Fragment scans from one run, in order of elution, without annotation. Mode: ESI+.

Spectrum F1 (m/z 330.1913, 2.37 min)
<productMz>81.065 123.078 131.027 141.067 149.055 150.062 151.071 154.083 156.063 169.084 242.159 253.107 328.130 330.191</productMz>
<y>3 11 4 3 28 5 17 40 4 6 4 10 4 100</y>

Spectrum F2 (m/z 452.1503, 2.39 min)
<productMz>152.087 165.095 199.072 200.079 213.090 269.147 277.102 281.144 285.145 286.144 300.168 301.171 331.127 452.150</productMz>
<y>13 13 44 14 54 6 14 6 41 8 100 13 21 84</y>

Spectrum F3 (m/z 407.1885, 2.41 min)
<productMz>168.088 173.127 211.093 229.081 229.106 231.060 232.091 233.077 349.178 377.356 405.047 405.088 405.138 407.190</productMz>
<y>4 5 6 4 8 7 5 7 6 6 6 10 12 100</y>

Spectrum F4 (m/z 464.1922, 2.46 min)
<productMz>90.085 199.074 200.077 213.090 214.094 375.108 376.112 377.114 464.191</productMz>
<y>31 100 13 13 2 82 16 3 6</y>

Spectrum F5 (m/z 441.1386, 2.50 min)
<productMz>103.034 137.055 220.145 221.113 247.087 248.095 263.092 264.125 265.109 266.101 267.121 268.109 305.080 313.087</productMz>
<y>9 100 7 9 11 8 22 8 20 12 8 8 8 20</y>

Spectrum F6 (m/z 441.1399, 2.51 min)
<productMz>129.046 137.055 147.064 163.090 186.043 246.081 249.121 262.141 263.088 263.129 265.106 305.097 313.088 439.149</productMz>
<y>12 100 8 7 8 7 8 10 26 22 32 7 30 12</y>

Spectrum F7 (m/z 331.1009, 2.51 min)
<productMz>125.094 141.026 149.056 150.057 155.067 157.085 171.080 171.098 189.106 221.140 244.096 251.099 285.137 329.174</productMz>
<y>5 5 100 12 38 9 6 8 6 6 6 7 5 39</y>

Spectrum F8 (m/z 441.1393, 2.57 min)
<productMz>129.050 137.055 138.060 220.069 247.098 257.152 263.096 264.123 265.109 267.124 288.066 377.105 422.104 441.136</productMz>
<y>16 100 12 9 16 9 10 14 21 12 8 9 10 15</y>

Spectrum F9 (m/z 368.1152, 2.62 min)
<productMz>76.069 151.058 159.024 163.037 181.063 191.074 193.087 213.088 214.092 280.048 284.098 293.049 295.053 366.139</productMz>
<y>8 2 2 2 8 2 9 100 18 3 2 13 2 4</y>

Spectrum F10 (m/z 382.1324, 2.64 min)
<productMz>90.086 99.113 103.030 161.052 165.100 181.060 206.080 207.064 207.106 209.114 213.089 214.092 293.048 331.016</productMz>
<y>22 3 3 3 3 6 4 16 8 6 100 18 22 3</y>

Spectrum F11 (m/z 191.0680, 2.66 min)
<productMz>125.056 144.036 148.039 149.009 154.961 163.074 163.105 164.104 167.056 172.009 172.038 172.084 189.064 191.067</productMz>
<y>6 5 9 12 8 32 7 12 10 7 5 8 8 100</y>

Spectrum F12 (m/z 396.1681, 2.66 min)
<productMz>201.092 203.111 219.064 219.100 220.099 220.136 221.080 221.135 222.084 250.981 261.110 337.103 338.104 396.165</productMz>
<y>19 47 23 100 32 42 13 21 17 13 15 33 14 34</y>

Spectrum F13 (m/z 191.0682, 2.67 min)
<productMz>81.027 96.083 127.081 133.017 147.063 148.046 163.037 163.072 167.986 168.054 172.036 179.075 188.072 191.070</productMz>
<y>7 5 6 5 5 6 4 10 6 6 6 8 5 100</y>

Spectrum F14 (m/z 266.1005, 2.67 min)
<productMz>125.020 134.092 143.032 161.101 162.086 163.069 179.115 191.069 192.070 193.079 197.124 221.124 239.141 249.118</productMz>
<y>6 25 6 16 29 9 14 100 30 8 13 7 22 8</y>

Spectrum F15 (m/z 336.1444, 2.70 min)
<productMz>85.021 125.019 139.000 144.101 193.045 195.044 209.050 271.200 275.124 277.067 278.075 316.124 334.158 336.145</productMz>
<y>5 8 3 6 20 4 8 4 5 32 11 6 4 100</y>

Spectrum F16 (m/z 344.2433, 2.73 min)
<productMz>85.023 95.083 121.096 139.106 147.108 163.071 163.109 167.106 169.084 198.057 267.157 283.157 342.227 344.242</productMz>
<y>4 4 5 3 2 11 9 4 16 4 5 2 56 100</y>

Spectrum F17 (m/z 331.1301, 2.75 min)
<productMz>105.029 139.068 149.055 150.061 150.086 180.047 258.136 259.144 283.121 284.132 298.149 301.083 316.109 331.131</productMz>
<y>1 2 24 1 2 2 2 1 2 2 4 2 1 100</y>

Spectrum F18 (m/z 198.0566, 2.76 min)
<productMz>108.062 149.026 150.091 152.065 158.002 167.039 172.953 176.978 179.144 180.017 180.046 181.058 182.038 198.055</productMz>
<y>6 11 7 8 8 11 7 6 7 6 24 14 8 100</y>

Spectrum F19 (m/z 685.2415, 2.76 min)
<productMz>190.079 335.118 337.100 342.206 343.142 371.121 372.126 469.070 493.183 507.955 574.209 599.599 603.050 622.033</productMz>
<y>22 12 20 7 8 100 16 7 9 8 8 10 9 8</y>

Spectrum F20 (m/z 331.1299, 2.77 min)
<productMz>149.057 150.060 150.089 153.125 165.120 269.131 272.145 282.118 283.125 284.128 298.151 316.106 329.142 331.130</productMz>
<y>22 2 3 1 1 1 2 1 1 1 2 3 1 100</y>

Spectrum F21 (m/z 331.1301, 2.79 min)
<productMz>149.056 150.063 150.085 168.101 202.096 258.132 269.075 272.147 283.123 298.123 298.152 314.098 316.108 331.129</productMz>
<y>25 2 1 1 2 3 1 2 3 1 3 1 5 100</y>

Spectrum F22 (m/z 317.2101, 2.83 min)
<productMz>149.056 150.060 157.079 167.099 172.132 244.206 253.201 271.203 297.186 298.114 299.203 315.093 315.197 317.211</productMz>
<y>100 15 6 4 5 4 7 8 4 5 7 5 6 9</y>

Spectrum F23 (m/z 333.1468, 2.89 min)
<productMz>120.075 149.057 150.086 151.096 152.086 153.087 168.099 182.061 297.128 300.169 312.043 313.219 331.134 333.147</productMz>
<y>4 34 14 4 14 5 5 44 3 3 3 5 19 100</y>

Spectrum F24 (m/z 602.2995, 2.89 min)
<productMz>133.093 138.050 151.144 168.061 186.076 187.151 204.084 222.097 283.240 284.086 293.155 320.096 337.097 338.113</productMz>
<y>9 18 7 22 30 8 100 12 17 8 7 8 11 12</y>

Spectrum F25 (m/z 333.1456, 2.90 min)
<productMz>149.056 150.059 150.088 152.084 182.061 258.134 277.151 299.162 300.162 301.167 313.109 331.126 331.228 333.146</productMz>
<y>35 5 8 5 24 4 3 6 10 3 3 17 6 100</y>

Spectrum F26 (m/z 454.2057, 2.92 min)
<productMz>168.136 275.122 276.157 277.159 278.172 279.170 342.217 454.208</productMz>
<y>3 2 13 2 100 16 2 18</y>

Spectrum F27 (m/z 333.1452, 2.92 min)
<productMz>136.073 149.056 150.089 182.061 183.063 218.092 283.121 296.204 300.165 313.218 331.130 331.202 331.232 333.146</productMz>
<y>9 100 8 36 10 7 11 9 13 14 64 13 7 75</y>

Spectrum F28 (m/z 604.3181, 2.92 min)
<productMz>138.051 168.063 186.074 204.083 205.090 222.094 285.256 298.096 307.827 331.231 340.126 367.244 432.197 483.569</productMz>
<y>15 21 17 100 19 11 21 9 11 12 9 14 11 9</y>

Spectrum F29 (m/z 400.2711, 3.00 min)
<productMz>119.079 139.030 145.049 161.126 163.071 164.915 176.141 221.088 283.166 319.095 339.106 358.024 379.068 400.271</productMz>
<y>3 3 3 6 5 3 3 3 4 6 5 3 3 100</y>

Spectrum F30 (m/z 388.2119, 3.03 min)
<productMz>165.064 166.075 167.083 168.084 256.168 257.171 258.176 388.209</productMz>
<y>3 3 100 10 42 7 2 12</y>

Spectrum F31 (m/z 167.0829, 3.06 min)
<productMz>109.101 114.009 125.058 125.982 138.064 139.083 144.043 152.063 156.055 162.007 165.068 167.083</productMz>
<y>5 4 3 10 4 2 4 7 3 2 7 100</y>

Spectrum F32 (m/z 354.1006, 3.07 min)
<productMz>86.093 123.038 160.048 172.049 189.051 189.100 190.060 192.100 245.115 274.143 275.142 276.149 319.279 354.102</productMz>
<y>2 2 2 2 12 2 2 2 2 66 8 4 2 100</y>

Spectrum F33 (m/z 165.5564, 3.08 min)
<productMz>84.951 102.962 125.079 125.982 143.993 147.062 152.059</productMz>
<y>60 69 57 66 77 100 80</y>

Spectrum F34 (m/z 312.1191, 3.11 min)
<productMz>85.022 121.097 131.085 149.056 149.093 167.105 251.125 252.129 310.201 312.120</productMz>
<y>27 10 2 10 5 3 17 3 100 20</y>

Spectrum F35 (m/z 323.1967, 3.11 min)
<productMz>81.029 99.039 121.099 192.105 198.103 213.112 234.068 236.120 270.113 277.088 278.093 279.100 282.043 323.194</productMz>
<y>9 8 8 6 6 8 12 9 7 6 7 9 6 100</y>

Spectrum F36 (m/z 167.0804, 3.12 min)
<productMz>84.955 86.952 95.044 125.982 144.087 144.941 152.055 159.016 163.054 165.065 167.084</productMz>
<y>27 5 7 9 5 6 17 5 5 14 100</y>

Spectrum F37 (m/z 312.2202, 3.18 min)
<productMz>83.017 85.022 114.031 149.057 149.091 154.078 156.878 182.119 209.095 220.051 253.052 253.140 310.191 312.221</productMz>
<y>7 19 8 46 8 9 8 11 8 8 9 26 13 100</y>

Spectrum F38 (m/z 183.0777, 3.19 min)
<productMz>97.965 113.957 141.959 142.067 153.058 155.055 155.081 156.062 159.961 165.069 166.080 176.978 181.051 183.078</productMz>
<y>6 5 12 6 5 6 18 5 13 8 8 8 5 100</y>

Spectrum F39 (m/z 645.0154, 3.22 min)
<productMz>161.130 167.083 185.035 191.156 337.101 398.331 405.074 438.924 448.315 467.123 505.214 527.210 588.174 645.024</productMz>
<y>34 27 26 35 41 25 31 30 32 57 25 26 30 100</y>

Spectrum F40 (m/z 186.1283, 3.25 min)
<productMz>75.019 76.996 107.046 108.055 121.076 127.087 145.100 149.022 163.111 163.940 167.067 181.123 183.031 186.127</productMz>
<y>9 7 7 8 7 29 18 6 100 10 7 24 13 35</y>

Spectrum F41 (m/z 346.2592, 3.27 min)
<productMz>85.025 145.045 149.136 150.122 167.141 201.057 216.089 230.120 249.038 267.131 311.074 327.156 328.175 346.259</productMz>
<y>8 12 9 8 12 8 8 8 7 8 8 15 10 100</y>

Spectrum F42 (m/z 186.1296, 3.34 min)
<productMz>75.022 123.115 127.087 135.039 139.071 141.048 143.991 145.100 162.996 163.083 163.113 179.954 181.120 186.130</productMz>
<y>6 6 19 6 6 7 6 43 7 10 100 6 39 30</y>

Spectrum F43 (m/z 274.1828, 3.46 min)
<productMz>95.079 135.111 137.127 138.131 161.130 179.139 180.145 197.152 215.177 255.207 256.211 257.157 258.159 274.181</productMz>
<y>19 14 98 20 67 61 13 30 10 30 14 100 12 13</y>

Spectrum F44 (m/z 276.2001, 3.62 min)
<productMz>81.064 163.146 164.151 178.070 181.158 211.938 212.165 213.130 220.968 222.187 252.881 254.031 259.171 260.176</productMz>
<y>10 15 9 8 29 10 10 9 15 10 10 10 100 44</y>

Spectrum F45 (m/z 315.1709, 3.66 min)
<productMz>149.020 149.056 150.058 167.114 220.064 230.976 242.155 257.183 263.948 271.180 272.200 308.904 313.219 315.169</productMz>
<y>5 100 14 23 4 7 8 5 6 9 6 6 7 40</y>

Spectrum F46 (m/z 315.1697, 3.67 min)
<productMz>101.058 105.027 106.062 149.055 150.058 167.109 176.909 179.118 271.176 272.183 283.174 313.146 313.171 315.170</productMz>
<y>5 4 4 93 10 10 4 4 8 4 5 4 4 100</y>

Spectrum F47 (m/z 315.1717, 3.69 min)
<productMz>105.028 149.022 149.055 150.056 167.116 212.897 214.913 232.911 238.164 249.212 251.002 284.125 294.102 315.167</productMz>
<y>6 4 100 8 18 4 4 4 5 5 6 7 4 40</y>

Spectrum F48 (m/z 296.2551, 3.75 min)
<productMz>136.993 142.924 151.144 154.074 164.003 166.084 193.081 198.149 215.027 237.224 257.248 258.899 288.036 296.254</productMz>
<y>7 6 8 12 6 11 7 8 7 9 7 9 10 100</y>

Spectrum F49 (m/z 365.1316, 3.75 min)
<productMz>136.921 183.042 265.228 280.078 309.711 318.177 325.049 340.916 341.237 361.999</productMz>
<y>33 49 43 45 100 33 41 37 51 33</y>

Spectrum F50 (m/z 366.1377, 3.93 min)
<productMz>175.144 176.903 192.996 202.890 266.036 266.952 275.021 286.843 309.212 312.033 319.980 346.084 351.285 366.142</productMz>
<y>17 14 14 13 12 13 14 15 12 11 10 16 15 100</y>

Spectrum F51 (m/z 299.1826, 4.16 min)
<productMz>111.110 243.125 249.919 253.178 254.178 259.006 261.222 265.958 292.959 293.039 299.183</productMz>
<y>4 5 3 7 6 7 3 4 6 3 100</y>

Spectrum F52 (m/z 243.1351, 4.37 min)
<productMz>174.955 202.962 219.952 230.014 243.134</productMz>
<y>7 6 5 12 100</y>

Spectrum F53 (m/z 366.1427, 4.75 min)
<productMz>194.884 211.101 217.907 234.155 268.966 269.860 270.933 319.982 324.010 326.879 339.215 343.021 366.138</productMz>
<y>13 16 13 12 21 16 14 12 11 23 17 15 100</y>

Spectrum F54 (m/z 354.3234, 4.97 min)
<productMz>95.011 111.113 117.077 295.278 303.180 313.290 314.223 327.123 331.305 332.304 334.302 335.224 352.809 354.319</productMz>
<y>10 8 8 10 7 15 11 8 100 33 7 7 7 38</y>

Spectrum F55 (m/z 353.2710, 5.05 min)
<productMz>112.983 113.073 121.062 145.081 147.086 151.971 295.287 313.290 319.295 331.299 332.310 349.315 351.220 351.254</productMz>
<y>15 18 16 13 15 15 13 57 13 100 21 25 20 26</y>

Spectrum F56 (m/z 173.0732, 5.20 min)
<productMz>130.059 131.926 133.927 149.934 173.076</productMz>
<y>7 14 5 7 100</y>

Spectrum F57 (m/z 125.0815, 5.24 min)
<productMz>115.958 125.081</productMz>
<y>15 100</y>

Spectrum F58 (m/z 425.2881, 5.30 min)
<productMz>206.940 217.034 242.172 311.288 312.911 328.964 342.152 346.831 368.060 376.214 381.793 409.105 425.291</productMz>
<y>7 6 7 5 7 4 5 4 11 7 6 4 100</y>

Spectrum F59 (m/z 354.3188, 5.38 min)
<productMz>90.040 95.011 100.112 145.102 147.076 245.247 295.280 313.297 314.292 327.953 331.304 332.311 349.342 354.318</productMz>
<y>8 9 8 11 13 8 9 31 12 8 100 16 9 66</y>

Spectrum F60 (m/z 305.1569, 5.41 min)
<productMz>164.915 253.886 264.831 278.134 282.888 298.915 305.154</productMz>
<y>12 12 5 7 10 10 100</y>

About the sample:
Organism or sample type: Homo sapiens
Instrument: maXis
Sample: clinical group: healthy; material: urine
Data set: DrugMetabolism
